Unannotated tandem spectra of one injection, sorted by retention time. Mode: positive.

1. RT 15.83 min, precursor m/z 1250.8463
strong (>30%): 1232.7891
medium (5-30%): 533.2407 827.5233 837.4504 849.6207 864.5156 900.1884 1163.3604 1164.9678 1180.8571 1181.5862 1200.7760 1207.1624 1214.7629 1218.7808 1233.7880
weak (<5%): 822.7097 1028.7493

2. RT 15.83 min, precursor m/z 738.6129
strong (>30%): 720.6163
medium (5-30%): 680.5407 702.5649 719.8039 721.6532 738.6198
weak (<5%): 679.5438 703.6278

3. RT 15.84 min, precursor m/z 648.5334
strong (>30%): 630.5753
medium (5-30%): 250.1003 339.2581 421.3596 484.4195 498.4851 507.4678 512.3560 524.4352 538.5138 552.6064 592.4772 606.5872 631.4277
weak (<5%): 296.2015 430.3531 566.3649 612.4796

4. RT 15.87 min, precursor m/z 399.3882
strong (>30%): 399.3917
medium (5-30%): 135.1163 136.1196 147.1165 148.1198 161.1319 162.1355 216.1820
weak (<5%): 95.0850 109.1008 149.1314 150.1354 176.1511 190.1668 204.1822 244.2131 258.2290 289.2796

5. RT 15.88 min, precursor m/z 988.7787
strong (>30%): 988.7771
weak (<5%): 143.0701

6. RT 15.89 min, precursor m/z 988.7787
strong (>30%): 970.9462

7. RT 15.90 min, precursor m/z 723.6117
strong (>30%): 705.6802
medium (5-30%): 665.6827 687.6620 705.0135 706.5740 723.6213
weak (<5%): 325.3464 337.3212 351.3509 355.2069 369.1807

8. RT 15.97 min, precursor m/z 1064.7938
strong (>30%): 627.4300 1046.7849
medium (5-30%): 609.4471 640.5028 641.5627 1028.8689 1032.7710 1047.7609
weak (<5%): 562.7413 610.4105 622.5181 623.4972 911.0218 933.8362 995.9372 1006.6071 1029.7615 1036.7393

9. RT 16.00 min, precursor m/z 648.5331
strong (>30%): 592.4797 630.5802
medium (5-30%): 250.1644 252.2553 296.2899 377.2853 412.3059 430.4286 470.3934 484.5289 498.5248 507.4824 524.6265 538.4489 550.5098 552.5625 606.6617 631.5704

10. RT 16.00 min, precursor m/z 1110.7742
strong (>30%): 643.3942 661.3992
medium (5-30%): 1092.7853
weak (<5%): 592.3168 625.3748 675.4686 945.7637

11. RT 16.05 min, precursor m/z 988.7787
strong (>30%): 988.7762
weak (<5%): 143.0701

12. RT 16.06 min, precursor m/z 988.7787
strong (>30%): 970.8387

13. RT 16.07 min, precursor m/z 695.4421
strong (>30%): 527.2542 535.2958 583.3171 591.3587 639.3792 647.4205 695.4394
medium (5-30%): 471.1918 509.2432 565.3073
weak (<5%): 237.1474 260.2367 347.1750 453.1823 479.2340 495.2681 653.5776 677.5930

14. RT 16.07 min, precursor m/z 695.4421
strong (>30%): 639.4389 647.4499
medium (5-30%): 583.4281 621.4641 648.0609 676.7692 677.5797
weak (<5%): 565.4507

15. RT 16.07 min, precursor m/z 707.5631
strong (>30%): 449.4090 477.4036 591.5443 605.5605 665.5812
medium (5-30%): 184.0729 185.1645 199.1801 213.1590 227.1752 231.1697 364.3196 376.3930 382.3310 422.3983 435.4292 436.4137 689.5112

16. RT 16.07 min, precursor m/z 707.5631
strong (>30%): 594.5620 608.5776 689.6239
medium (5-30%): 231.1476 344.2806 477.4711 576.5736 590.5739 607.9557 633.6000 647.6060 665.6553 679.5905 688.7571
weak (<5%): 495.5064 615.6262 649.5123 671.6581

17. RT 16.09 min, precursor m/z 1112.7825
strong (>30%): 644.4324 645.4198 661.3950 662.4482 663.4108 1094.8157
medium (5-30%): 626.4128 643.4139 947.6490 1112.7732
weak (<5%): 592.5114 593.5276 594.4709 625.4116 627.4418 898.8036 965.8457 1076.9156

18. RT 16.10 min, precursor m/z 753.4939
strong (>30%): 231.1699 474.3755 514.3721 515.3747
medium (5-30%): 149.1311 151.0533 159.1131 184.0729 205.1172 215.8884 236.1489 341.0136 450.4103 475.4020 477.4061 478.4044 551.5345 668.7189

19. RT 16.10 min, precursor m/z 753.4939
strong (>30%): 708.6307 735.6423
medium (5-30%): 411.3363 441.3205 497.3564 514.4438 695.6191 707.6876 717.6630 721.5853 734.6308 736.7432
weak (<5%): 515.3926 555.5286 573.6082 648.6061 706.6957 720.6266

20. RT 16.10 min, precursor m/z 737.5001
strong (>30%): 104.1070 184.0735 737.5082
medium (5-30%): 105.1084 114.9981 213.1713 300.8033 306.8391 334.7511 345.7538 393.2026 429.9686 719.5583

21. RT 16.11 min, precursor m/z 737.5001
strong (>30%): 718.6310 719.5959
medium (5-30%): 411.3582 595.5557 596.5012 623.6066 648.6786 679.6157 691.7322 701.6205 720.6135
weak (<5%): 439.2285 645.7274 647.6368 669.5596 693.6430 700.5422 709.6400

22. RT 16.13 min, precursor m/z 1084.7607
strong (>30%): 643.3244 661.3713
medium (5-30%): 629.4353 647.3917 1066.7626
weak (<5%): 592.4301 625.4116 662.0529 679.4631 919.7089

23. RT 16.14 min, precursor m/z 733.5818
strong (>30%): 620.5205 634.5790
medium (5-30%): 231.1563 344.2546 503.4800 602.5461 705.5828 715.6514
weak (<5%): 521.4785 616.5468 621.2130 633.5731 714.7241 716.5678

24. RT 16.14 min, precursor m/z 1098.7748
strong (>30%): 1098.7736
medium (5-30%): 670.5936 702.6158 734.6440 766.6707 898.7156
weak (<5%): 107.0850 271.3042 315.7061 435.0138 480.2575 493.3997 592.4962 606.9011 695.2572 754.9749 798.9685 816.4734

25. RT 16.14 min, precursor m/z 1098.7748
strong (>30%): 643.3837 661.3964 675.4213 766.6826 1080.7949 1098.7717
medium (5-30%): 592.4556 657.3489 898.6888 1066.8119
weak (<5%): 606.4849 625.3630 862.8854 866.7560 915.7347 933.7015 1030.7107 1062.8909

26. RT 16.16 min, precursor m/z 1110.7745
strong (>30%): 643.4007 661.4426
medium (5-30%): 625.4981 1092.7827
weak (<5%): 592.3211 647.4037 945.8825 1052.8773

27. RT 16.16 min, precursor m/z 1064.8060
strong (>30%): 641.5656 1046.7826 1047.8566
medium (5-30%): 278.2178 550.7876 623.4766 626.5034 627.4688 770.6434 785.3020 889.9746 933.2410 1006.9972 1028.9222 1032.6708 1048.8135
weak (<5%): 928.8692 1010.8846

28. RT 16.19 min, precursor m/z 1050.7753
strong (>30%): 609.4223 627.4362
medium (5-30%): 919.7263 1032.7952
weak (<5%): 558.4316 591.5382 645.4996 901.7404

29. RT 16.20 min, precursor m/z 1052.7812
strong (>30%): 610.4606 627.4621 628.4749 629.4421 1034.8602
medium (5-30%): 559.4128 609.4408 611.4293 921.7418
weak (<5%): 558.4854 560.4681 591.4689 592.4528 593.4697 646.5167 903.7893 920.9069

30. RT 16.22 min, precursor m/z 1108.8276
strong (>30%): 493.3930 591.3805 609.3977 627.4033
medium (5-30%): 112.8767 223.2482 419.2219 424.3767 478.2958 496.3083 606.4915 667.7567 816.8250 820.2476 906.6317

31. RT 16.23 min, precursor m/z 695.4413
strong (>30%): 639.4493 647.4976 677.6573
medium (5-30%): 367.3147 583.3745 621.5120 676.6834
weak (<5%): 385.3494 565.3724 603.7354 637.5986 640.0787 648.2695 653.6467 659.6344

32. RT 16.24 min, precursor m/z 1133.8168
strong (>30%): 1077.8848 1117.8771
medium (5-30%): 553.4630 627.4063 709.5946 842.4391 1066.8015 1075.8032 1099.9064 1103.8163 1106.7339 1107.9684 1118.8878
weak (<5%): 628.4062 653.6114 874.8115 1029.9077 1065.2466

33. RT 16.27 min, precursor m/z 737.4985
strong (>30%): 582.5273 596.5339 718.6630 719.5933
medium (5-30%): 227.2061 255.2055 556.5601 564.5898 574.6490 575.6746 595.5596 624.5041 679.5997 701.6107 720.7231
weak (<5%): 380.2908 606.4924 691.6605

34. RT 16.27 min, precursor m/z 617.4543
strong (>30%): 549.3839
medium (5-30%): 409.2715 425.2743 481.3756 493.3064 599.5101
weak (<5%): 353.3340 479.4223 531.5074 533.4857 547.5206 550.0557 581.4247

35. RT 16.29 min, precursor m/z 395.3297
strong (>30%): 395.3326
medium (5-30%): 95.0850 159.1165 293.2256 311.2364 377.3196
weak (<5%): 97.1007 109.1008 111.1165 123.1166 145.1009 147.1167 199.1477 213.1633 251.1788 269.1892 269.2256 307.2418

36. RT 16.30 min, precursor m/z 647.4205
strong (>30%): 479.2915 535.3480 591.4256 629.5651
medium (5-30%): 379.4059 423.1994 480.2855 536.3125 605.6402 611.4823 628.6040
weak (<5%): 579.5054 592.3342 630.5126

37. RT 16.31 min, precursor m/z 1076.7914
strong (>30%): 201.1227 296.1966 314.2070 397.2425 422.3988 519.4141 591.3851 604.5046 609.3952 627.4062 632.4983
medium (5-30%): 173.1282 427.2897 450.3942 478.3023 496.3125 537.4264 581.4019

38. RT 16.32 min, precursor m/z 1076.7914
strong (>30%): 609.3959 627.3973
medium (5-30%): 945.7338 1058.7902
weak (<5%): 496.3606 558.4343 591.4327 628.2762 645.4813 927.7894 963.6151

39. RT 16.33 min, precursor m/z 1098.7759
strong (>30%): 643.3529 661.4241 675.4400 1080.8257
medium (5-30%): 580.4762 629.4613 647.5188 657.5008 804.5378 985.7465 1054.8331 1081.8281
weak (<5%): 592.4500 915.8137 933.7411 1055.9987 1062.7638

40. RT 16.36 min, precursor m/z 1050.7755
strong (>30%): 609.3884 627.4120
medium (5-30%): 558.3603 919.6780 1032.8027
weak (<5%): 478.2722 591.4362 628.5980 645.5079 1033.7501

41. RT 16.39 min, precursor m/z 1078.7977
strong (>30%): 610.4235 627.4583 628.4624 629.4360 1060.8223
medium (5-30%): 609.4171 611.4376 947.7833
weak (<5%): 558.4903 559.4822 591.4750 592.4257 593.4202 929.7757 946.9542 965.7925 1061.7909

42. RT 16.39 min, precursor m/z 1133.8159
strong (>30%): 1077.8660
medium (5-30%): 627.4542 628.4748 1077.1482
weak (<5%): 609.4974 1060.0552 1078.5096 1117.8883

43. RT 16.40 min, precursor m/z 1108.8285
strong (>30%): 1050.7820
medium (5-30%): 627.4376
weak (<5%): 609.4293 1032.8402 1090.8162

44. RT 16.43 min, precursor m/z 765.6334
strong (>30%): 647.6375 665.6588 723.7142 747.6154
medium (5-30%): 605.6640 629.6433
weak (<5%): 648.4298 705.6914

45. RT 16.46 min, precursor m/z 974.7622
strong (>30%): 974.7633
weak (<5%): 101.0595 129.0544

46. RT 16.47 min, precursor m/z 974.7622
strong (>30%): 956.8864
medium (5-30%): 956.0137 957.8405

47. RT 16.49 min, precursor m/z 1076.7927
strong (>30%): 609.4045 627.4808
medium (5-30%): 558.4290 591.4363 945.7885 1058.7882
weak (<5%): 645.5135 927.7221

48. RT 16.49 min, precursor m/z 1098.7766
strong (>30%): 643.4156 661.4039
medium (5-30%): 625.4273 657.4467 675.4785 1080.8251
weak (<5%): 592.4529 662.0756 933.8400 985.8906

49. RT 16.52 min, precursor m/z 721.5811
strong (>30%): 608.4906
medium (5-30%): 245.1645 358.2775 477.4406 590.5569 703.6175
weak (<5%): 227.2123 495.4049 580.5674 619.6724 693.6381 702.7833

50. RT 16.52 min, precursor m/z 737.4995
strong (>30%): 718.7240 719.6318
medium (5-30%): 380.3384 439.4355 582.5279 596.6199 679.5715 681.3827 701.5924 720.6700
weak (<5%): 409.3564 453.3709 595.4738 677.4348 678.8594 691.7396 702.6915 705.5779

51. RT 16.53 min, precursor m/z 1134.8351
strong (>30%): 1076.8143
medium (5-30%): 627.4109 1116.8374
weak (<5%): 609.4649

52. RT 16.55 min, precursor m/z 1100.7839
strong (>30%): 644.4617 658.4772 661.4478 662.4794 663.4674 675.5078 676.4824 677.4835 1082.8384
medium (5-30%): 593.4210 643.5399 645.4951 657.5054 659.5140 917.7952 935.7372 1032.8027 1064.8507

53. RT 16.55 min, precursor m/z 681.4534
strong (>30%): 550.3151 551.3177 607.3802
medium (5-30%): 312.3247 354.3351 381.3831 494.2532 495.2556 496.2680 497.2694 549.3120 606.3783 645.6317 662.6082 663.4407 663.6170
weak (<5%): 364.3564 553.3337

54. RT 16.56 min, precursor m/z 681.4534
strong (>30%): 663.5684
medium (5-30%): 607.4534 625.4683 662.6157
weak (<5%): 540.5497 606.4900 609.4418 645.6899 661.7197

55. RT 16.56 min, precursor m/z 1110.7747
strong (>30%): 643.4197 661.4314 1092.7844
weak (<5%): 592.3091 625.3851 647.4366 945.8314 1052.8024 1074.9292

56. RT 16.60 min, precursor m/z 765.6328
strong (>30%): 647.6082 665.6050 723.6760 747.5453 765.6442
medium (5-30%): 605.5800 629.5903 661.6204 679.6948 705.6536
weak (<5%): 435.4553 619.6258 643.7592 648.6096 706.9896 707.6403 729.7327 748.4120

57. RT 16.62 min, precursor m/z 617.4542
strong (>30%): 549.3853
medium (5-30%): 409.2528 425.2335 481.3313 493.4131 599.4295
weak (<5%): 291.1439 353.3300 477.3621 531.3857 533.4999 547.4252 550.0173 561.3727

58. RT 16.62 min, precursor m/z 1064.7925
strong (>30%): 627.3998 641.4659 1046.7706 1064.7960
medium (5-30%): 609.4186 623.4735 933.6224 1006.6153 1028.8677 1047.7721
weak (<5%): 659.5119 926.6949 928.7184 951.8611 978.8852 996.6210 1020.5762 1048.6116

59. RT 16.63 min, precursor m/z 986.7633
strong (>30%): 986.7611
weak (<5%): 111.0436 143.0700

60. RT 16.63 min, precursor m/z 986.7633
strong (>30%): 968.9117
medium (5-30%): 967.9098 969.8578

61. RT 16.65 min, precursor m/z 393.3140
strong (>30%): 267.0862 268.1085
medium (5-30%): 199.1093 211.1633 251.1048 269.1276 283.2548 309.1564 323.2328 335.3096 375.3220 393.3153
weak (<5%): 125.1358 215.1140 227.1284 291.2235 295.2363 297.2144

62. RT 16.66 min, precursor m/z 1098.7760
strong (>30%): 643.4006 661.4026 675.4128
medium (5-30%): 647.3654 657.3836 933.8157 1080.7513
weak (<5%): 592.3190 606.5026 625.4501 629.4260 639.3860 662.0340 679.4843 693.4761 915.7994

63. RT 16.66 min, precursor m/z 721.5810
strong (>30%): 608.5377
medium (5-30%): 245.0920 358.2318 477.3926 590.4894 607.8647 619.4927 703.6061
weak (<5%): 227.1463 495.3834 580.3452 622.5425 633.5240 679.6167 693.5489 702.7076

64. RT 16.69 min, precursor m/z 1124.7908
strong (>30%): 643.3677 657.4183 661.4097 675.4213 1106.8147
medium (5-30%): 592.4727 1066.9147
weak (<5%): 606.4028 625.4927 629.4594 639.5020 676.2882 679.4246 941.7070 959.8372 1088.8783

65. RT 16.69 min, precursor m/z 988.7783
strong (>30%): 988.7728
weak (<5%): 111.0437 115.0749 143.0700

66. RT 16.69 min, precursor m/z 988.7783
strong (>30%): 970.0919 970.9068

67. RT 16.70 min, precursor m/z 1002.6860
strong (>30%): 984.7751
medium (5-30%): 278.1176 424.0971 856.7426 934.6519 944.6301 949.7230 966.7809 967.7816 970.7282 984.0105 985.7303
weak (<5%): 707.5877 916.8029 939.7054 942.5109 948.8151 957.8296

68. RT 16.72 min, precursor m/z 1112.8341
strong (>30%): 766.7539 898.7938
medium (5-30%): 702.7304 734.7366 830.7764 844.7682 862.7814 866.8681 880.8954 980.8536 1008.8414 1044.9446 1076.8806 1080.8744 1094.9633
weak (<5%): 670.6991 834.8088 1048.8690

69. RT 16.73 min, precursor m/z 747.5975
strong (>30%): 634.4821
medium (5-30%): 245.1325 358.1983 503.4167 616.4630 729.5096 747.5989
weak (<5%): 227.0772 521.4569 606.5040 659.5716 719.5626

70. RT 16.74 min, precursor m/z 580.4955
strong (>30%): 562.8447 563.5244
medium (5-30%): 353.2254 561.8344
weak (<5%): 367.2682

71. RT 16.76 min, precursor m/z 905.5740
strong (>30%): 567.2591 626.2716 627.2801 905.5745
weak (<5%): 595.2530

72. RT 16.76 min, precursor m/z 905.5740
strong (>30%): 627.3233
medium (5-30%): 567.2862 626.5701 628.2937 887.6735

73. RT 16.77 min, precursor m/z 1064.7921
strong (>30%): 609.4507 627.4188 641.4555 1046.8447
medium (5-30%): 623.4266 933.8723
weak (<5%): 496.3685 558.3948 572.5524 591.5074 645.5294 915.7888 951.5813 1047.8895

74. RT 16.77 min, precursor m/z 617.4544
strong (>30%): 549.4122 599.5764
medium (5-30%): 409.2959 425.2924 481.3474 493.3754
weak (<5%): 177.0257 291.1512 353.3235 359.2863 477.3801 531.4445 533.5226 547.4536 561.5485 581.5774

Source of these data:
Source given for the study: soil microbial community
Instrument: LTQ Orbitrap Velos Pro
Time: 20 min after wet-up
Material: arid grassland soil
Method: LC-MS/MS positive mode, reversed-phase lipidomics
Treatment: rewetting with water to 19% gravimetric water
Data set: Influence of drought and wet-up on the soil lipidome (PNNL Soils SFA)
